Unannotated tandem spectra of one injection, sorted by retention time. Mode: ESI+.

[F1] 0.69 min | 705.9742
84.8768 (4), 262.8149 (5), 283.8710 (4), 302.0168 (5), 430.9573 (5), 582.7712 (6)
616.7726 (5), 644.0105 (100), 645.0074 (16), 705.9751 (12)

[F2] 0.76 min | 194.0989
96.9124 (10), 118.8949 (7), 130.9810 (18), 135.0197 (36), 151.0311 (12), 151.9552 (9)
155.9552 (13), 175.9490 (9), 178.9747 (8), 194.0975 (100)

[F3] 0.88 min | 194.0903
117.9049 (42), 135.0182 (49), 148.9572 (49), 151.1326 (32), 157.0838 (39), 164.9637 (100)
170.9558 (38), 176.9124 (32), 176.9916 (71), 180.9799 (32)

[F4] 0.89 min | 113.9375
90.9162 (25), 98.9935 (4), 100.9149 (31), 113.9379 (100)

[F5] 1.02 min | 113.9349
90.9192 (23), 93.9808 (10), 95.9589 (8), 113.9365 (100)

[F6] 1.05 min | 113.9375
90.9168 (19), 113.9378 (100)

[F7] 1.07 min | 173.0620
84.9290 (44), 85.9352 (11), 87.9832 (15), 90.8746 (16), 125.9618 (23), 131.9816 (74)
143.9700 (42), 149.9169 (18), 149.9931 (74), 173.0605 (100)

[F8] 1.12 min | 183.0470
97.9411 (80), 108.9580 (5), 113.9386 (25), 122.9662 (5), 122.9944 (6), 141.9357 (100)
143.0151 (5), 156.9712 (7), 159.9473 (19), 172.9496 (5)

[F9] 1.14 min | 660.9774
82.9926 (67), 193.9712 (42), 238.0325 (58), 393.8618 (52), 410.4952 (44), 415.9802 (44)
529.3466 (49), 617.8232 (39), 622.0354 (100), 658.6888 (50)

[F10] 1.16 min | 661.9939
340.8317 (11), 383.8703 (13), 396.8147 (8), 403.8958 (8), 427.7393 (10), 479.3035 (8)
577.8574 (8), 622.0493 (9), 622.0903 (12), 659.9888 (100)

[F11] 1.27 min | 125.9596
81.0393 (4), 84.9296 (100), 85.9249 (5), 96.9705 (7), 102.9416 (21), 108.0135 (5)

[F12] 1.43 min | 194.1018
130.9817 (9), 135.0191 (29), 146.9724 (10), 151.9452 (7), 152.9448 (6), 175.9283 (9)
176.9540 (7), 189.0945 (6), 189.9992 (9), 194.0998 (100)

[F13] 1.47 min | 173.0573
84.9292 (38), 87.9832 (18), 125.9592 (14), 130.9439 (18), 131.9813 (100), 132.9921 (14)
148.9879 (14), 149.9927 (95), 150.9973 (15), 173.0571 (35)

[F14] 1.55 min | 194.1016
82.9106 (6), 82.9515 (6), 135.0197 (23), 138.9867 (6), 139.0066 (7), 152.0110 (6)
152.9312 (6), 176.9911 (9), 184.0742 (7), 194.0999 (100)

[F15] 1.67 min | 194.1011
84.9281 (11), 101.9173 (11), 107.9311 (9), 116.9064 (11), 135.0204 (18), 136.0249 (12)
144.9357 (10), 158.9759 (14), 170.9380 (10), 194.1006 (100)

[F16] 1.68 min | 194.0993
114.0368 (7), 130.9781 (12), 132.9297 (8), 135.0188 (6), 148.9917 (7), 151.9385 (5)
162.9902 (6), 170.9587 (13), 176.9843 (5), 194.0996 (100)

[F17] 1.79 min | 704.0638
169.9901 (12), 298.9875 (8), 427.8031 (12), 561.9948 (10), 602.0330 (9), 621.9284 (18)
622.0101 (10), 644.0170 (100), 645.0137 (47), 671.7089 (12)

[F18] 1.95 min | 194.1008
107.0209 (12), 135.0206 (26), 138.9253 (8), 148.9673 (16), 151.0320 (7), 159.0312 (8)
170.9593 (8), 172.0424 (8), 188.9445 (8), 194.0991 (100)

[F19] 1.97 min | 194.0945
111.9461 (13), 117.9710 (14), 132.9833 (17), 135.0198 (100), 136.0230 (18), 142.9452 (14)
158.9536 (15), 158.9772 (14), 182.0297 (17), 190.9415 (16)

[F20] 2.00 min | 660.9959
333.3078 (51), 362.0133 (100), 387.0728 (48), 461.8114 (51), 540.8876 (59), 592.3108 (61)
594.9192 (44), 622.0272 (54), 651.0503 (44), 657.9705 (45)

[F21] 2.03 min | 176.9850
114.9720 (10), 118.0578 (12), 119.0228 (10), 130.9787 (100), 131.9832 (12), 148.9932 (33)
149.9910 (29), 150.9307 (11), 159.9267 (12), 176.9861 (24)

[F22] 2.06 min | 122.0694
81.9095 (4), 84.9295 (8), 87.9937 (10), 93.9715 (8), 99.9187 (9), 103.0259 (8)
103.9785 (26), 122.0702 (100)

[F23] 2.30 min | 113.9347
90.9190 (4), 100.9165 (22), 108.9313 (5), 113.9374 (100)

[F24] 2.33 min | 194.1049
99.9563 (15), 103.9784 (13), 107.9322 (12), 108.9856 (14), 111.0504 (18), 114.9441 (12)
130.9753 (35), 135.0193 (100), 139.9026 (12), 157.9430 (15)

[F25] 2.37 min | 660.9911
236.0387 (85), 388.7876 (76), 393.4025 (85), 420.7243 (89), 437.4003 (74), 450.9531 (100)
461.7984 (98), 494.2047 (76), 508.8027 (74), 642.8037 (83)

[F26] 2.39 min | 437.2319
269.0539 (14), 272.8847 (14), 292.7993 (16), 316.8615 (19), 336.0258 (15), 355.7745 (14)
376.4445 (16), 399.2266 (20), 411.8467 (14), 437.2340 (100)

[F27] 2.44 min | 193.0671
100.9755 (29), 107.0233 (27), 110.9862 (37), 123.0896 (30), 130.9830 (33), 135.0206 (40)
149.9869 (25), 150.9296 (26), 167.0091 (36), 193.0674 (100)

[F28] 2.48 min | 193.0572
98.9569 (33), 108.9742 (36), 135.0213 (100), 151.0065 (29), 152.9242 (45), 154.9543 (37)
161.0430 (51), 168.9277 (31), 181.0513 (37), 188.9355 (43)

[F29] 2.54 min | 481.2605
276.8707 (5), 323.0337 (5), 324.9137 (6), 370.8495 (8), 385.8923 (8), 393.3835 (5)
425.8338 (7), 444.9096 (7), 453.8931 (6), 481.2589 (100)

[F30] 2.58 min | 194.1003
90.9483 (7), 112.0040 (7), 116.9702 (6), 123.9358 (6), 135.0177 (9), 151.0723 (6)
152.9602 (6), 162.9830 (9), 169.9972 (7), 194.0975 (100)

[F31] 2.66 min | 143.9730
84.9304 (55), 98.9596 (13), 103.9805 (36), 116.9475 (7), 121.9945 (100), 122.9404 (7)
125.9607 (7)

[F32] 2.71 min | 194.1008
107.9335 (11), 109.9038 (7), 110.9692 (10), 120.0502 (10), 124.0027 (10), 125.9411 (9)
135.0237 (19), 148.9878 (7), 170.9417 (10), 194.0995 (100)

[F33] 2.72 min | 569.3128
226.8710 (13), 242.8289 (10), 252.8704 (12), 270.8437 (10), 270.9424 (11), 277.0989 (11)
316.8681 (10), 509.8268 (12), 543.2523 (12), 569.3133 (100)

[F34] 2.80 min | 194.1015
84.9297 (13), 115.9289 (7), 135.0211 (29), 138.9817 (10), 153.9321 (8), 166.9088 (5)
166.9700 (8), 175.8943 (8), 178.9672 (5), 194.0984 (100)

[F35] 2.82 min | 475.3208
151.0492 (11), 226.7989 (11), 303.8136 (19), 311.9978 (13), 338.8695 (11), 373.8712 (12)
407.8315 (12), 431.9234 (11), 473.1998 (15), 475.3222 (100)

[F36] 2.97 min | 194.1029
99.9637 (12), 107.9390 (7), 112.9703 (10), 132.9934 (7), 133.9457 (7), 135.0229 (25)
152.9282 (8), 158.9739 (9), 164.9660 (15), 194.1009 (100)

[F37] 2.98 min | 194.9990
89.0285 (30), 107.0202 (42), 114.8972 (50), 135.0203 (100), 137.0751 (51), 138.9342 (49)
155.1017 (64), 167.0642 (63), 190.9464 (36)

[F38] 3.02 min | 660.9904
101.0209 (75), 139.0281 (67), 267.1016 (68), 314.0402 (77), 320.8717 (65), 338.0088 (65)
399.0862 (63), 435.7527 (100), 454.0842 (72), 521.2584 (68)

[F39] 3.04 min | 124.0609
82.8971 (7), 84.0144 (9), 84.9277 (23), 99.9203 (8), 105.9778 (13), 113.9387 (11)
114.9446 (5), 115.9174 (6), 122.0529 (6), 124.0617 (100)

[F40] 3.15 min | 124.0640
81.9063 (7), 83.0279 (7), 84.9291 (17), 90.9191 (6), 105.9784 (14), 106.0027 (10)
113.9374 (7), 115.9203 (8), 116.9180 (5), 124.0611 (100)

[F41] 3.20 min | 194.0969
84.9308 (8), 99.9601 (9), 114.9444 (8), 131.9082 (11), 134.9205 (8), 135.0227 (59)
140.9731 (8), 147.9626 (8), 152.9245 (18), 194.0985 (100)

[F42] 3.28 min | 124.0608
83.0299 (4), 84.9300 (19), 99.9164 (4), 100.9088 (3), 113.9408 (6), 121.9931 (3)
124.0616 (100)

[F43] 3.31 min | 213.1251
84.9286 (27), 111.0111 (22), 125.9650 (22), 129.9545 (13), 139.9192 (10), 143.9748 (18)
170.9202 (11), 195.1147 (12), 198.9524 (12), 213.1268 (100)

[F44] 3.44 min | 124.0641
83.0295 (6), 83.9084 (7), 99.9213 (12), 124.0616 (100)

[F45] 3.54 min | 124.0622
83.0307 (8), 84.9275 (11), 99.9153 (7), 113.9380 (9), 114.9362 (4), 124.0611 (100)

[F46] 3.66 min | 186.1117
84.9302 (9), 88.9234 (8), 98.9491 (21), 127.0678 (15), 143.9761 (17), 144.9689 (16)
145.0843 (20), 146.0289 (8), 160.0202 (10), 163.0945 (100)

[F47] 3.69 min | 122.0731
99.9193 (9), 103.9772 (5), 104.9824 (4), 113.9376 (13), 114.1508 (4), 116.0637 (5)
122.0707 (100)

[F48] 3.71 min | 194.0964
84.9278 (8), 99.9556 (7), 105.0040 (6), 112.9630 (6), 123.0195 (10), 135.0205 (18)
152.9378 (7), 172.9578 (7), 192.0002 (7), 194.1002 (100)

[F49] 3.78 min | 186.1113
84.9284 (7), 95.0547 (7), 99.0324 (12), 114.9791 (7), 127.0691 (27), 144.9711 (8)
145.0814 (83), 163.0940 (100), 181.1067 (22), 186.1151 (17)

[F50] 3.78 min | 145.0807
74.9963 (16), 90.0154 (17), 103.9811 (100), 105.9778 (19), 121.9397 (16), 121.9974 (48)
123.9895 (21), 127.0701 (14), 131.0294 (14), 132.0081 (16)

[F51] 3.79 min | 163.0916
76.9759 (35), 79.0241 (40), 101.0071 (100), 110.0149 (70), 121.9493 (65), 122.0188 (43)
139.9593 (42), 140.0358 (40), 145.0879 (55), 160.0446 (36)

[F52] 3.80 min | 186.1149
74.9956 (7), 84.9292 (9), 97.9627 (8), 127.0695 (17), 128.0732 (5), 145.0823 (54)
145.9059 (4), 146.0813 (6), 163.0945 (100), 164.0981 (5)

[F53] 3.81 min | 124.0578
84.9290 (100), 92.8706 (29), 99.9226 (29), 102.9205 (31), 105.9797 (65), 113.9363 (40)
114.9356 (39), 116.9472 (36)

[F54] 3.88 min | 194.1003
95.0175 (7), 97.9603 (6), 120.9118 (7), 135.0215 (24), 137.9392 (8), 147.8940 (6)
151.9833 (11), 161.0118 (9), 182.9790 (7), 194.1003 (100)

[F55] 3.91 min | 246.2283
88.0454 (6), 106.0606 (7), 124.0615 (28), 144.9722 (6), 161.9588 (5), 204.9519 (5)
207.0780 (5), 222.8875 (5), 226.0424 (5), 246.2286 (100)

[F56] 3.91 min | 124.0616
84.0143 (7), 84.0769 (4), 84.9290 (13), 99.9192 (12), 115.9174 (8), 124.0631 (100)

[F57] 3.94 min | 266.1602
107.0571 (79), 177.9970 (74), 191.0048 (68), 204.8795 (76), 206.0070 (79), 213.1116 (74)
224.9178 (100), 241.8753 (87), 243.0954 (74), 258.8898 (76)

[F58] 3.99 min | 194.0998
84.9293 (7), 98.9302 (8), 101.9189 (7), 107.0195 (7), 107.0595 (8), 130.9758 (10)
135.0214 (30), 148.9899 (8), 188.9608 (9), 194.0994 (100)

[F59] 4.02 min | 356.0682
85.0112 (17), 90.9508 (21), 125.9597 (13), 160.9456 (16), 204.8665 (14), 258.0752 (13)
291.9220 (14), 309.0692 (13), 354.2604 (15), 356.0684 (100)

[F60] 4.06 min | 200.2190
84.0141 (6), 111.0562 (6), 140.9361 (13), 152.9237 (7), 158.9455 (7), 159.9741 (7)
180.9917 (6), 181.9674 (7), 183.1192 (7), 200.2210 (100)

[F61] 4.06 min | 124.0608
83.0306 (6), 99.9216 (6), 105.9766 (4), 107.0553 (5), 113.9418 (5), 124.0616 (100)

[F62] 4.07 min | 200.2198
80.9172 (8), 116.1099 (6), 117.9312 (8), 128.9270 (7), 158.9496 (7), 159.9477 (9)
177.0262 (6), 179.0047 (8), 182.9461 (8), 200.2200 (100)

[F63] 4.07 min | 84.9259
84.0103 (4), 84.5004 (14), 84.9289 (100)

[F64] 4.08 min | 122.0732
103.9818 (4), 109.9184 (4), 113.9383 (12), 115.9136 (5), 122.0713 (100)

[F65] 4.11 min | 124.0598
82.9080 (2), 83.0295 (5), 84.9289 (10), 89.9062 (2), 90.9187 (2), 99.9249 (3)
105.9770 (3), 109.9121 (3), 113.9367 (6), 124.0616 (100)

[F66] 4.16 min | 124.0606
82.8849 (4), 82.9142 (9), 83.0282 (7), 84.9296 (22), 95.0547 (7), 105.9787 (20)
109.9145 (7), 113.9402 (10), 116.9450 (7), 124.0606 (100)

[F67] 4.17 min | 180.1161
134.9944 (6), 135.0554 (7), 138.9831 (10), 140.9331 (9), 147.0647 (7), 148.9963 (5)
159.9355 (8), 165.9600 (8), 176.9575 (5), 180.1162 (100)

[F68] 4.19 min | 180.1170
123.0149 (10), 137.0590 (11), 146.0609 (24), 151.9971 (9), 155.0141 (9), 155.9628 (8)
158.9529 (8), 168.0541 (8), 176.9898 (8), 180.1164 (100)

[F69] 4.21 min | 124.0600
84.9314 (11), 85.9736 (7), 99.9201 (6), 101.9201 (6), 105.9751 (5), 113.9352 (12)
117.9359 (7), 124.0635 (100)

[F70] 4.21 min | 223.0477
84.9299 (15), 190.9831 (33), 199.9780 (10), 207.0159 (100), 207.9354 (8), 208.9943 (17)
209.0172 (8), 209.9941 (13), 210.8965 (12), 223.0457 (70)

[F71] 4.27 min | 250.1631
82.9917 (10), 130.9759 (20), 132.8815 (10), 184.9690 (9), 203.0887 (12), 204.9068 (12)
211.0681 (15), 226.0195 (10), 229.0765 (10), 250.1612 (100)

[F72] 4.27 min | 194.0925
84.9258 (44), 93.0031 (38), 106.0072 (49), 107.0231 (49), 109.9336 (42), 109.9967 (43)
135.0213 (100), 136.0294 (40), 139.0875 (44), 144.9736 (39)

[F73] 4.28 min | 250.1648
155.8961 (11), 184.9713 (9), 206.9137 (9), 208.9244 (9), 209.9495 (11), 210.0784 (10)
210.8923 (12), 216.8934 (9), 239.9549 (12), 250.1631 (100)

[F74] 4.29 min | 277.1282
123.0562 (11), 147.0088 (11), 165.0435 (12), 171.9512 (14), 201.1148 (11), 211.9667 (24)
212.9314 (20), 231.9331 (13), 236.1034 (13), 277.1269 (100)

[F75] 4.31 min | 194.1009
84.9293 (22), 102.9209 (10), 106.0501 (9), 129.9950 (13), 135.0210 (48), 136.9052 (9)
137.0732 (12), 166.1004 (9), 171.0012 (9), 194.1008 (100)

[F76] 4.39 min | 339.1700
90.9497 (64), 136.8943 (63), 137.0356 (61), 164.9393 (60), 247.9783 (60), 258.8959 (63)
279.1475 (64), 291.3200 (91), 301.0794 (100), 320.9778 (69)

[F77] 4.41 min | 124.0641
83.0327 (2), 84.9307 (11), 97.9040 (2), 99.9198 (5), 107.0067 (2), 113.9383 (3)
115.9161 (1), 124.0612 (100)

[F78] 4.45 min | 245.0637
198.8987 (13), 201.0451 (12), 203.8999 (14), 205.0844 (20), 216.9954 (11), 222.8858 (15)
226.1659 (14), 227.9571 (13), 238.8573 (12), 245.0641 (100)

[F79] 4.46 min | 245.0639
84.9274 (42), 124.0607 (100), 168.9923 (16), 169.0598 (15), 201.0290 (14), 203.1207 (17)
223.9143 (18), 236.9361 (14), 239.9209 (18), 245.0625 (62)

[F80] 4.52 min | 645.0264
90.9471 (71), 133.9436 (84), 321.9271 (98), 372.8598 (88), 427.3767 (90), 462.7228 (82)
513.3610 (82), 543.9867 (100), 587.0134 (80), 591.4808 (78)

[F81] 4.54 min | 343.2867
132.0050 (5), 188.9026 (6), 228.1123 (5), 240.2172 (100), 241.2209 (16), 276.9160 (5)
285.0941 (6), 304.9234 (5), 313.1903 (8), 343.2880 (16)

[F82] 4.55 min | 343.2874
80.9185 (4), 107.0590 (3), 130.9765 (4), 183.1526 (3), 223.8817 (3), 240.2182 (100)
241.2197 (13), 249.2558 (3), 296.6830 (3), 343.2891 (13)

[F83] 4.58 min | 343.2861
137.0738 (9), 240.2169 (100), 241.2250 (18), 242.1348 (9), 242.2262 (15), 251.0782 (9)
268.0252 (9), 296.9443 (10), 314.9893 (9), 336.0529 (9)

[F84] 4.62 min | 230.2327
84.9280 (15), 113.9380 (9), 115.9319 (9), 135.9228 (8), 145.0721 (8), 146.9103 (7)
189.9589 (7), 206.9669 (5), 219.8828 (11), 230.2337 (100)

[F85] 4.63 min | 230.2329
84.9296 (6), 133.0768 (6), 146.0450 (6), 171.0118 (7), 185.9133 (6), 204.9363 (6)
206.0782 (5), 212.2174 (13), 221.0265 (7), 230.2339 (100)

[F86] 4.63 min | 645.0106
103.9542 (20), 384.9762 (17), 444.0842 (24), 506.3620 (24), 512.9895 (20), 516.9649 (18)
598.0263 (31), 608.7535 (24), 611.3120 (20), 645.0128 (100)

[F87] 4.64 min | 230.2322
111.0536 (8), 113.9594 (6), 156.9040 (9), 170.9842 (9), 172.9427 (8), 184.9739 (6)
188.9051 (10), 200.0533 (7), 206.8704 (8), 230.2326 (100)

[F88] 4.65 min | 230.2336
85.0348 (12), 137.9460 (12), 147.0629 (9), 161.9373 (11), 167.0024 (12), 175.9334 (10)
188.8953 (9), 202.8815 (9), 212.0711 (11), 230.2312 (100)

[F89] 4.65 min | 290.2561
124.0560 (12), 143.0707 (12), 167.8757 (12), 173.9117 (12), 178.9165 (15), 202.0963 (18)
209.9482 (14), 221.9166 (13), 242.2310 (35), 290.2560 (100)

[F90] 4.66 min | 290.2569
80.9169 (20), 87.0495 (11), 118.0625 (12), 138.9845 (14), 160.9961 (11), 174.9433 (10)
182.9145 (16), 242.2345 (25), 259.9439 (11), 290.2613 (100)

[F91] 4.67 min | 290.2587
118.0611 (11), 122.0525 (12), 137.0721 (8), 166.9219 (11), 221.9207 (9), 235.1924 (7)
242.2305 (30), 248.8994 (10), 260.9245 (7), 290.2571 (100)

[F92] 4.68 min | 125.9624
75.0133 (11), 82.0327 (8), 83.9460 (8), 84.9288 (100), 97.0381 (8), 125.9624 (16)

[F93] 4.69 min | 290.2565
84.9293 (7), 195.9400 (6), 216.1757 (7), 238.9184 (5), 242.2330 (25), 254.2463 (6)
260.1593 (6), 270.8604 (6), 272.9906 (6), 290.2570 (100)

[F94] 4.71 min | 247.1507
84.9307 (7), 124.0633 (100), 179.9781 (9), 182.8808 (9), 204.8697 (9), 208.0788 (14)
227.0013 (9), 227.0465 (9), 238.1885 (13), 244.0190 (15)

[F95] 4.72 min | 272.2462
84.9292 (41), 170.0377 (24), 194.9938 (25), 225.0272 (32), 243.0361 (26), 253.2027 (38)
254.2333 (84), 255.1494 (30), 255.2395 (77), 272.2461 (100)

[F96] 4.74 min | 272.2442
177.9661 (11), 206.9128 (10), 222.1134 (13), 230.1754 (10), 254.2372 (42), 255.0865 (10)
255.2373 (27), 259.9566 (12), 259.9950 (10), 272.2444 (100)

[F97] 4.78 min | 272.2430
84.9286 (12), 151.0869 (11), 160.9075 (15), 206.0229 (11), 212.2238 (22), 214.9017 (24)
214.9479 (12), 254.2337 (100), 267.9123 (13), 272.2459 (40)

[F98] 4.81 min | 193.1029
98.9719 (54), 128.9597 (57), 135.0207 (100), 150.9655 (48), 155.9503 (48), 160.9893 (45)
175.0540 (43), 181.9463 (43), 182.0363 (59), 190.9898 (52)

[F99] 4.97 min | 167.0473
84.9292 (100), 86.9314 (3), 102.9430 (12), 124.9448 (3), 125.9607 (35), 139.9723 (3)
143.9744 (21)

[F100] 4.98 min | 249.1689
124.0614 (19), 125.0682 (16), 130.9781 (18), 139.0151 (13), 140.8878 (10), 141.9146 (10)
191.0926 (12), 206.8830 (10), 240.9998 (10), 249.1687 (100)

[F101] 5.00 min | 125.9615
84.9296 (100), 102.9411 (8)

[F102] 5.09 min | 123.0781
83.0289 (97), 90.9200 (76), 99.9200 (84), 109.9159 (100), 111.9982 (30), 113.8935 (29)
113.9378 (52), 114.1157 (38)

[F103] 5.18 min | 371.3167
164.8930 (16), 268.2499 (100), 269.2501 (32), 288.9745 (17), 309.9012 (15), 313.2252 (17)
329.1570 (21), 329.9474 (21), 332.9164 (14), 371.3197 (16)

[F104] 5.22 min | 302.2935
76.8975 (8), 106.0581 (13), 115.0267 (9), 191.8805 (8), 244.1070 (9), 252.0097 (8)
258.0740 (8), 262.9442 (8), 284.2861 (11), 302.2924 (100)

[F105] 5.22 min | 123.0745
76.9737 (37), 83.0318 (33), 95.0557 (24), 98.9621 (26), 99.9235 (100), 109.9160 (56)
113.9377 (39), 114.9373 (30), 117.9330 (23)

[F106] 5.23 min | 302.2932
117.9267 (7), 137.0720 (6), 171.0137 (6), 191.9829 (6), 220.8808 (6), 239.9622 (7)
243.8549 (7), 244.2014 (8), 284.2862 (8), 302.2964 (100)

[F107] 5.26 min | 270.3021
80.9168 (16), 112.0482 (12), 115.9571 (11), 130.9819 (12), 153.0038 (11), 186.2009 (15)
187.2092 (18), 205.1098 (11), 221.9213 (10), 270.3040 (100)

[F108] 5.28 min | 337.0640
140.8961 (9), 148.9979 (12), 181.9051 (14), 269.0814 (15), 275.1852 (9), 276.8783 (11)
325.1522 (9), 335.1703 (12), 335.2047 (10), 337.0654 (100)

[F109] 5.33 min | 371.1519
77.9750 (13), 121.0430 (14), 163.9699 (13), 165.9200 (14), 169.0722 (14), 216.9950 (14)
261.9823 (17), 311.0985 (14), 349.0793 (14), 371.1566 (100)

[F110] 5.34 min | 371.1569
153.0034 (7), 250.9229 (7), 257.0916 (11), 258.9454 (12), 306.8568 (7), 328.1913 (7)
349.0022 (7), 368.0612 (8), 369.3259 (7), 371.1587 (100)

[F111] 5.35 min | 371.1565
184.0388 (17), 192.9939 (17), 229.9080 (38), 235.0674 (15), 249.9472 (19), 309.9344 (14)
313.1571 (14), 332.1117 (23), 357.9932 (15), 371.1551 (100)

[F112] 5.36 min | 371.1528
158.0570 (9), 234.9017 (12), 238.0838 (8), 295.9290 (10), 341.0955 (8), 348.9862 (18)
353.8625 (8), 359.9979 (14), 369.2091 (13), 371.1568 (100)

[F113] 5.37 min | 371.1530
225.9564 (12), 268.9141 (15), 270.9511 (13), 299.9268 (18), 309.1534 (13), 319.0029 (16)
334.8605 (17), 350.3102 (13), 355.3080 (14), 371.1570 (100)

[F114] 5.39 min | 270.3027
111.0546 (2), 130.9760 (3), 139.0182 (3), 141.0284 (3), 168.9142 (3), 186.2031 (15)
206.9430 (3), 232.9826 (3), 240.9489 (4), 270.3040 (100)

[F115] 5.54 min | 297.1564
138.9763 (8), 139.0511 (9), 166.9945 (10), 192.9605 (9), 221.0202 (8), 223.1239 (13)
232.9164 (17), 234.8499 (8), 265.9409 (9), 297.1555 (100)

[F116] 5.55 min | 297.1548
83.0206 (11), 84.9324 (10), 155.0847 (10), 159.0507 (15), 185.0918 (10), 198.0155 (10)
238.8551 (10), 247.9625 (10), 291.0017 (10), 297.1541 (100)

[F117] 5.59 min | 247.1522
121.9937 (11), 124.0627 (100), 125.0607 (11), 165.0924 (15), 166.0945 (10), 196.9270 (14)
206.1256 (17), 211.9541 (20), 220.9355 (15), 247.1535 (32)

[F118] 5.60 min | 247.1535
87.0140 (7), 124.0615 (100), 130.9792 (10), 184.9343 (9), 194.1152 (17), 203.0127 (12)
203.1178 (16), 203.9607 (8), 214.0195 (8), 240.9029 (10)

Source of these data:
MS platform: maXis
Run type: blank
Project: 20200205 FecalKit LCMS Evaluation
